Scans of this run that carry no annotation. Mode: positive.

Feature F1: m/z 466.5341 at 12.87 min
big peaks: 466.5339
mid-size peaks: 135.0009	184.0717	242.2843	243.2843	249.1615	270.9748	330.1301	422.3161	464.2823
small peaks: 125.1183	133.1023	158.9571	244.8887	260.8787	391.2694	451.3374	464.3235

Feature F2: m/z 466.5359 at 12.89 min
big peaks: 466.5324
mid-size peaks: 121.0973	141.0873	242.2902	289.1982	325.2451	377.2142	377.3031	421.2127	425.0322	451.3376	464.5269
small peaks: 226.9492	278.1771	286.3083	323.2454	343.2100	435.1772

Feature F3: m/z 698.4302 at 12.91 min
big peaks: 664.4418	664.9437
mid-size peaks: 184.0749	559.5379	665.4490	665.9468
small peaks: 265.9626	311.2960	376.2646	430.9272	566.9060	664.1454	665.0381	671.3917	675.9426	696.0050	696.7107	698.4266

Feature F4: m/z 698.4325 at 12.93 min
big peaks: 664.4525	664.9517
mid-size peaks: 104.1136	184.0792	238.1654	270.9924	311.2950	312.3028	427.2400	663.3680	665.4564	665.9562	696.5152
small peaks: 149.1413	155.0143	521.8545	559.5239	633.8539

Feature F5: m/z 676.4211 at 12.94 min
big peaks: 642.4390	642.9421
mid-size peaks: 643.4437	643.9406
small peaks: 173.0257	184.0766	200.9595	204.1537	325.2834	340.1698	507.3849	642.0223	642.5569	644.4661	657.4185	663.9767	672.9217	674.6873

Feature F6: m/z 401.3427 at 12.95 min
big peaks: 109.1031	137.1431	145.1038	147.1237	171.1161	173.0979	175.1158	176.1180	193.1976	215.1904	265.1987	281.2374	294.1709	311.9549	323.2296	365.3297	377.0203	383.3351

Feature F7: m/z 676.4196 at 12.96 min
big peaks: 642.4401	642.9391
mid-size peaks: 643.4476	676.4234
small peaks: 200.9592	219.1409	270.9807	310.3190	325.2783	472.9141	533.4954	540.8826	643.9493	644.3446	644.4440	673.5203	673.5604	674.5228

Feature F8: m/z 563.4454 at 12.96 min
big peaks: 104.1096	199.1601	226.8860	238.0213	269.8896	310.3190	362.9354	389.2560	392.1277	420.2574	429.2234	443.3486	446.3247	467.3241	554.4604	558.0842	560.3976	560.5297

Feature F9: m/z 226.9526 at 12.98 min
big peaks: 111.1204	116.9518	143.9545	158.0922	175.1498	181.0914	184.1019	184.2115	225.1418
mid-size peaks: 129.1455

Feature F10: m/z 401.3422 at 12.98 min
big peaks: 401.3448
mid-size peaks: 119.0879	121.1076	129.9928	131.0843	145.1044	159.1148	165.1304	173.1392	175.1147	229.1610	243.2161	253.1989	299.8097	341.3254	349.7825	380.2478	383.3385

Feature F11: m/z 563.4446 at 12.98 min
big peaks: 195.0992	563.4521
mid-size peaks: 107.0918	135.1184	205.9946	226.9494	243.2099	260.2043	260.9560	324.3238	327.2298	347.2041	354.0162	537.6308	555.8113	560.5143	561.4796	561.5739

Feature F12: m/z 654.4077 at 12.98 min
big peaks: 620.4183	620.9208	621.4201
mid-size peaks: 621.9266	622.4200
small peaks: 134.9981	217.1093	221.0862	247.0362	265.9630	336.8288	472.8569	514.9009	620.6555	621.1167	622.0240	650.4184	652.0358

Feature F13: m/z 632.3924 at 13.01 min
big peaks: 598.3965	598.8985	599.4008
mid-size peaks: 599.9114
small peaks: 107.9636	120.9638	159.9952	252.9331	299.0897	373.0898	450.2349	467.4098	564.4475	566.8948	599.0936	600.3967	617.5184	629.4332

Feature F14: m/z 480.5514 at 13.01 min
big peaks: 480.5496
mid-size peaks: 219.1288	228.9617	242.2891	243.9368	265.9598	274.1226	283.2523	299.1929	302.0436	306.3090	359.2510	364.8859	431.3249	450.7376	462.5047	478.2284	478.3333

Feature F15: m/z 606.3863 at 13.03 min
big peaks: 563.4418	576.3843
mid-size peaks: 150.1267	195.0947	223.0973	262.9241	267.2174	322.1444	337.0293	404.8930	564.4480	564.5989	576.8851	577.4261	586.6531	587.3812	604.4875	606.3802

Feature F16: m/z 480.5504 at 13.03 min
big peaks: 478.3350	480.5461
mid-size peaks: 171.1176	173.0443	185.8848	186.9883	217.1272	226.9455	228.2713	243.2876	313.0719	379.3123	437.2743	437.3473	439.1263	440.3073	459.8805	477.3278

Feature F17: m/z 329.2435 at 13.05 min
big peaks: 329.2429
mid-size peaks: 183.0900	286.2863	327.2286
small peaks: 127.1479	150.1378	159.1104	173.0731	206.1949	267.2727	285.2723	286.3355	287.2758	293.0968	311.1241	327.1827	327.2727	327.3447

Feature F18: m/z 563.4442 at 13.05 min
big peaks: 563.4427
mid-size peaks: 195.0988	560.5196
small peaks: 133.1047	133.9764	175.1436	210.1951	254.1437	284.3017	369.3536	449.3951	481.2973	502.1217	559.5128	561.3408	561.4745	561.5234	561.8643

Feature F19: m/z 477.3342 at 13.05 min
big peaks: 475.3232	477.3329
mid-size peaks: 459.3217	475.4131
small peaks: 107.0843	217.0999	277.2122	313.1389	339.1871	409.2860	433.3361	435.2647	438.3135	457.0723	457.3039	474.2978	474.3823	475.8073

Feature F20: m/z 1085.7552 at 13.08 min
big peaks: 1085.7544
mid-size peaks: 395.2440	597.4858
small peaks: 150.1305	287.2488	364.9315	479.3562	529.4280	541.3778	545.3257	547.4656	630.4488	688.9323	715.3995	748.5167	854.5092	906.7354	1051.0344

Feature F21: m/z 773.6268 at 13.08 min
big peaks: 184.0722	773.6226
mid-size peaks: 109.1029	136.1203	146.9819	150.1280	195.0985	329.2375	331.2342	341.3066	362.9246	363.9171	489.3496	517.3919	601.5157	618.3742	771.5646	771.6154

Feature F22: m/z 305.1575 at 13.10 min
big peaks: 305.1574
mid-size peaks: 133.0955	150.1183	187.1625	188.0839	189.1635	250.1648	262.1920	300.8958	303.1336
small peaks: 231.0866	283.7615

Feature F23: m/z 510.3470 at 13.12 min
big peaks: 510.3466
mid-size peaks: 508.5794
small peaks: 109.1059	142.1627	188.1086	226.0380	346.9516	375.2149	381.3268	384.2354	402.8014	441.3312	468.3354	492.7207	507.3626	508.2724	508.3691	508.8379

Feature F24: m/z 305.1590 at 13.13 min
big peaks: 305.1567
mid-size peaks: 133.0818	147.1123	224.0973	303.1354	303.1823
small peaks: 301.3312	302.1332

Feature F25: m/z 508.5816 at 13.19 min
big peaks: 508.5793
small peaks: 155.0992	216.9366	218.9139	243.9307	255.2808	256.3042	270.9784	277.1128	279.1474	281.9843	286.9656	354.3753	420.7352	438.1802	441.3186	446.9261	489.8269

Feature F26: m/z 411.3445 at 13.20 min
big peaks: 411.3456
mid-size peaks: 119.0844	145.9872	149.1324	160.9760	162.9516	184.0746	237.9470	259.2357	325.2130	396.4161	408.3806	409.2161	409.3792
small peaks: 159.1179	216.9190	338.2142	409.2947

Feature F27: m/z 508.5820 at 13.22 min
big peaks: 508.5782
small peaks: 107.9676	116.0782	129.9867	135.0011	199.2106	222.8952	244.9762	254.2547	256.3025	270.3072	285.9315	312.3329	381.2956	444.3004	467.3458	506.3582	506.5732

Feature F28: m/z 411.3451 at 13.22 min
big peaks: 411.3426
mid-size peaks: 159.1530	184.1120	184.8987	187.1462	206.8966	216.9219	275.9148	277.9317	365.2776	368.9918	393.3511	409.3440
small peaks: 229.1967	231.2117	265.2755	329.1476	409.2377

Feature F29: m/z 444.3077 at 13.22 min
big peaks: 444.3047
mid-size peaks: 147.1219	174.9370	226.9462	362.9247
small peaks: 126.9752	150.1256	196.0017	239.9590	243.1945	266.8824	307.0165	365.1331	381.3656	387.3821	401.2770	442.3309	442.4356

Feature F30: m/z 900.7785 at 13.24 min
big peaks: 195.0992	563.4436
mid-size peaks: 564.4460	565.4498
small peaks: 109.0934	196.0966	226.9550	360.3253	566.4327	835.6657

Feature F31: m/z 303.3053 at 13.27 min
big peaks: 109.0997	121.1017	126.0909	132.9968	135.1168	149.1372	173.1124	184.0985	216.9190	230.2132	239.0965	247.2429	301.3069	303.3074

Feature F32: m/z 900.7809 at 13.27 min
big peaks: 563.4427
mid-size peaks: 195.0996	564.4451	565.4472
small peaks: 196.1022	360.3229	361.3286	369.3576	830.5422

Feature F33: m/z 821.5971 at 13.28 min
big peaks: 821.5951
small peaks: 184.0709	185.0745	185.9882	203.0605	226.9488	298.2506	350.2736	360.3224	479.3413	480.3551	481.3105	542.9211	686.7820	753.5620	786.7762	817.4998	818.7107

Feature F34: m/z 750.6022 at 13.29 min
big peaks: 413.2664
mid-size peaks: 414.2677
small peaks: 164.0077	215.1902	226.9500	302.1468	337.1171	414.1619	414.4681	420.2456	503.2998	551.8331	552.4177	589.5477	709.5171	711.3677	725.5602	735.6249

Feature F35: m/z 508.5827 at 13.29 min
big peaks: 508.5810
mid-size peaks: 506.5689
small peaks: 116.0718	135.0011	184.0742	198.8681	200.9532	270.3122	315.0082	327.1108	353.3233	361.3213	447.3344	463.2328	467.3663	505.7450	506.3493	506.4121

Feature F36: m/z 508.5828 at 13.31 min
big peaks: 508.5822
mid-size peaks: 244.2634	506.3626
small peaks: 172.1230	173.1386	182.8854	216.9220	218.9168	267.0876	269.8853	353.2672	360.3250	372.9170	438.7761	452.3828	465.3425	482.9929	505.4496

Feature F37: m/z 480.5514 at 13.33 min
big peaks: 480.5508
small peaks: 129.9867	132.9877	134.0247	171.0083	194.0923	270.9718	331.1763	338.2911	343.2176	345.9366	395.2560	402.8414	413.1887	417.2075	437.4140	451.3759	478.3399

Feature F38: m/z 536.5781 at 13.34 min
big peaks: 536.5768
mid-size peaks: 284.2939	494.3212
small peaks: 135.0058	148.1182	226.9515	239.2382	265.9664	270.9806	285.3227	315.0153	318.8843	333.9601	381.2801	449.3318	497.3391	502.3224	508.2410

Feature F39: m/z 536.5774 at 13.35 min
big peaks: 536.5737
mid-size peaks: 236.9319	240.2705	357.1418	428.0824	493.3349	493.5471	513.0170	534.5831
small peaks: 200.9475	226.9455	265.9469	321.2342	470.3100	470.9361	472.0424	477.3236	497.3257

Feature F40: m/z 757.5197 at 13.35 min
big peaks: 184.0730	757.5178
mid-size peaks: 174.0800	200.9475	216.9249	226.9510	227.9570	391.1989	533.5023	573.4897	581.5259	585.5113	616.5410	689.5129	690.5236	753.5611	754.5714	755.5261

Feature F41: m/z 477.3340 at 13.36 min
big peaks: 433.3186	475.3220	475.3626	477.3338
mid-size peaks: 128.9541	135.0034	200.9475	201.9927	218.9198	270.9727	294.3110	344.9379	387.3234	413.2534	437.3544	439.3557	459.1809	474.3187

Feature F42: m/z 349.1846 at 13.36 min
big peaks: 349.1827
mid-size peaks: 97.1344	129.9912	184.0803
small peaks: 160.9760	164.1427	265.2463	322.9165	347.1719	347.2630

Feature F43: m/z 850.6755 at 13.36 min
big peaks: 850.6711
mid-size peaks: 135.0025	146.9794	184.0737	200.9551	226.9545	270.9816	271.9883	301.2102	375.2149	433.3112	494.5557	525.1232	561.3219	666.5610	727.5718	782.5629	848.4976

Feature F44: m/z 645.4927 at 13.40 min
big peaks: 645.4888
small peaks: 150.1293	158.9648	200.9495	244.9793	264.2651	264.9223	339.1971	347.2259	355.1812	359.1832	360.2242	362.9421	422.3001	443.9523	577.4249	611.3864	643.4482

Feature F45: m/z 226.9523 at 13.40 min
big peaks: 98.9573	117.9586	130.9483	133.0772	143.9718	158.9662	168.0671	184.2028	185.1044	185.2182	186.1103	187.1135	208.1687	209.1173	210.1085	215.0967	225.1379

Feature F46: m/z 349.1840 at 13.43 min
big peaks: 349.1801
mid-size peaks: 91.0501	170.9197	184.0742	213.0089	221.1870	264.2618	282.9575	347.1405	347.1998	347.2577
small peaks: 332.1802

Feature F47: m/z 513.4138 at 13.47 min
big peaks: 513.4117
small peaks: 184.8853	200.9674	226.9502	294.9364	311.9218	317.2022	329.2237	383.3039	409.4716	444.3679	471.3123	498.4008	510.5617	511.2654	511.3803	511.5880	511.8190

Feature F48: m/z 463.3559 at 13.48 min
big peaks: 463.3539
mid-size peaks: 200.9590	201.9703	242.2831	443.3322	461.3399
small peaks: 132.9900	135.9997	158.9624	159.0251	226.9458	243.9526	260.9435	270.9688	296.1681	326.9059	452.9463	458.3500

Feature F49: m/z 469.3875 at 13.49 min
big peaks: 469.3869
small peaks: 129.9936	195.0668	200.9493	211.0906	216.9280	226.9517	256.8669	262.9211	285.2456	336.9383	386.9869	403.3131	404.9094	447.2884	451.8161	466.5411	467.5379

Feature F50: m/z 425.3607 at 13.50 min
big peaks: 425.3602
small peaks: 132.9854	134.0917	135.0041	153.0687	158.0804	165.1337	182.0790	187.1545	214.9626	217.2007	226.9547	241.1908	260.0376	354.9452	361.3442	365.0497	407.3720

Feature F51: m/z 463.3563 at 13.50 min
big peaks: 461.3361	463.3507
mid-size peaks: 150.1233	158.9662	175.9521	181.0519	200.9515	226.2477	264.2653	313.1637	332.6849	419.2183	421.2623	422.3209	434.3022	444.7791	460.3860	461.2680

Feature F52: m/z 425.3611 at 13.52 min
big peaks: 425.3577
mid-size peaks: 107.0844	135.0035	137.1346	187.1463	206.1950	216.2601	233.1942	252.8699	285.2287	290.0283	340.9612	354.6751	382.1473	390.7229	391.2069	423.3069	423.3674

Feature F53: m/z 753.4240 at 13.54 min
big peaks: 685.4363	686.4347
mid-size peaks: 617.5057	687.4476	751.5374
small peaks: 150.1317	164.0117	181.1777	263.2278	306.1664	362.9234	418.3263	589.5928	688.4862	692.3847	694.3971	727.1481	753.4333

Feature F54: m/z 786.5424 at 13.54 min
big peaks: 122.0959	184.0728
mid-size peaks: 123.0974	124.0849	226.9524	551.3239	663.4506	664.4493	784.5645	786.5355
small peaks: 90.9781	124.0411	125.0895	186.0729	211.0935	270.9828	568.8918	782.5768

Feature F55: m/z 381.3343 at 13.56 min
big peaks: 158.9599	381.3331
mid-size peaks: 107.9656	123.0766	126.0888	176.9700	243.2134	244.8425	269.1271	304.3063	341.1085	379.2314	379.3063
small peaks: 119.0845	241.1291	310.1248	379.3515

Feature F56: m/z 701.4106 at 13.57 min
big peaks: 563.5421	701.4053
mid-size peaks: 184.0727	200.9548	226.9562	308.2922	325.2707	362.9271	564.5414	565.0963	685.4363	697.5109	699.5765
small peaks: 158.9624	317.2551	440.3078	631.9496	699.4434

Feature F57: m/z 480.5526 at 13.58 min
big peaks: 480.5484
mid-size peaks: 478.3415
small peaks: 158.1555	198.1897	211.2238	213.1371	216.9222	230.9357	256.2691	281.2068	284.2953	382.3383	411.3304	421.3442	441.2973	444.8087	461.3547	478.2334

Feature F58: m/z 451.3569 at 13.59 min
big peaks: 451.3562
mid-size peaks: 135.0059	201.2018	216.9274	218.9877	272.9282	285.2188	381.2948	381.3311	405.2260	433.3159	449.3483	449.4378
small peaks: 244.9516	287.7925	413.2580

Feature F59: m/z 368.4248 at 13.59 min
big peaks: 368.4272
mid-size peaks: 158.9976	199.9644	202.1656	236.1364	265.2726	300.2649	315.2346	344.8680	365.1412	366.1459	366.3211	366.3858
small peaks: 231.1021	241.2157	256.2582	302.2096	325.3354

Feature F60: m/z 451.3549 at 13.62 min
big peaks: 451.3538
mid-size peaks: 121.0997	129.9822	134.9990	216.9223	226.9508	228.2729	239.1769	322.2628	326.9924	412.3159	448.3843	449.1932	449.3399
small peaks: 264.9550	381.2884	434.2362

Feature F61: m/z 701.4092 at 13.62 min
big peaks: 563.5396
mid-size peaks: 121.1019	158.9675	184.0692	287.1413	312.3052	345.2008	397.2571	430.9201	563.8056	564.5434	618.9742	686.4334	689.9837	698.9647	699.6061	701.4116
small peaks: 308.3035

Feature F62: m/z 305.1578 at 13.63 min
big peaks: 305.1568
mid-size peaks: 287.2253
small peaks: 303.1512	303.1789

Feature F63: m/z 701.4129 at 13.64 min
big peaks: 184.0730	563.5380	701.4058
mid-size peaks: 150.1257	294.9371	308.2949	323.2922	335.2124	351.1570	494.6710	498.8939	509.2467	537.3985	563.4791	564.5435	658.9579	660.9947	699.3303

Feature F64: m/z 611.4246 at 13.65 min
big peaks: 611.4255
mid-size peaks: 158.9623	173.0762	200.9519	255.9267	265.9534	270.9740	289.2492	327.1576	336.9314	341.2040	416.9839	474.9244	525.5931	576.8704	608.4477	609.4042	609.5045

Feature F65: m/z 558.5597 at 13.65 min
big peaks: 558.5555
mid-size peaks: 122.1069	135.9323	158.9623	201.1564	218.9168	226.9475	265.1815	287.0297	293.7173	294.9396	353.9193	358.2974	369.3628	493.2422	517.1816	517.3174	554.5527

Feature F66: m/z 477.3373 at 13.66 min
big peaks: 172.0144	205.1076	238.2480	256.2673	344.8603	475.3262	477.3344
mid-size peaks: 135.0002	136.0020	203.0747	216.9249	233.1303	257.2720	283.2456	284.3051	338.9723	364.8975	437.3599

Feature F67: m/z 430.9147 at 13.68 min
big peaks: 226.9514
mid-size peaks: 105.0308	132.9878	135.0013	158.0229	158.9623	160.9661	162.0816	293.9939	347.0224	366.1421	387.3317	404.4171	428.3071	428.4412	429.2448	429.3332	429.3892

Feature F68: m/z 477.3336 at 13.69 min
big peaks: 135.0016	207.0076	242.2849	256.2644	270.9775	351.1722	354.0161	475.3281	477.3329
mid-size peaks: 129.9869	141.1632	226.9518	228.2339	340.1649	409.0047	439.3313	475.4012	475.6647

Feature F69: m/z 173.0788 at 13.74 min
big peaks: 173.0779
mid-size peaks: 132.9602	134.0946	135.1077	145.0750	148.9770	159.1005	161.1050
small peaks: 158.1029

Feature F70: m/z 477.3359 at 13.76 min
big peaks: 135.0036	228.2333	256.2621	270.9813	436.9774	477.3338
mid-size peaks: 102.0941	199.0676	202.9870	217.1274	243.9402	255.9397	270.2911	270.3173	274.8813	278.1013	284.3087	475.3259

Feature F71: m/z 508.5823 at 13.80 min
big peaks: 508.5816
mid-size peaks: 466.3663	467.3628
small peaks: 138.9059	175.0372	182.8935	185.0423	229.1130	256.2797	256.2996	264.9904	270.9752	288.9482	315.0134	354.8889	441.3032	469.3914	506.5260

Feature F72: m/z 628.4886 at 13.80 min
big peaks: 150.1250	560.5024
mid-size peaks: 135.1041	151.1394	173.0783	201.9589	226.9489	256.9052	270.9757	325.2060	359.2060	494.9854	561.5096	563.5074	573.2578	609.4282	626.4117	626.5924

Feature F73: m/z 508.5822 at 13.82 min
big peaks: 508.5792
mid-size peaks: 129.9937	135.0010	158.9575	242.0107	243.9403	464.2747	465.3686	466.3703	467.3699	506.4485
small peaks: 226.9539	253.1360	270.9754	286.3055	311.9359	411.2577	506.3231

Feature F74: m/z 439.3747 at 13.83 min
big peaks: 439.3772
mid-size peaks: 132.9891	163.1119	259.1303	437.3361
small peaks: 135.0024	161.1328	197.9740	216.9237	265.9732	277.9553	280.1062	299.2519	301.8949	397.3523	403.3413	419.3245	437.3501

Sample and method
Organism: Streptococcus sp. C150
Mass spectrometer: maXis
Material: biofilm extract
Project: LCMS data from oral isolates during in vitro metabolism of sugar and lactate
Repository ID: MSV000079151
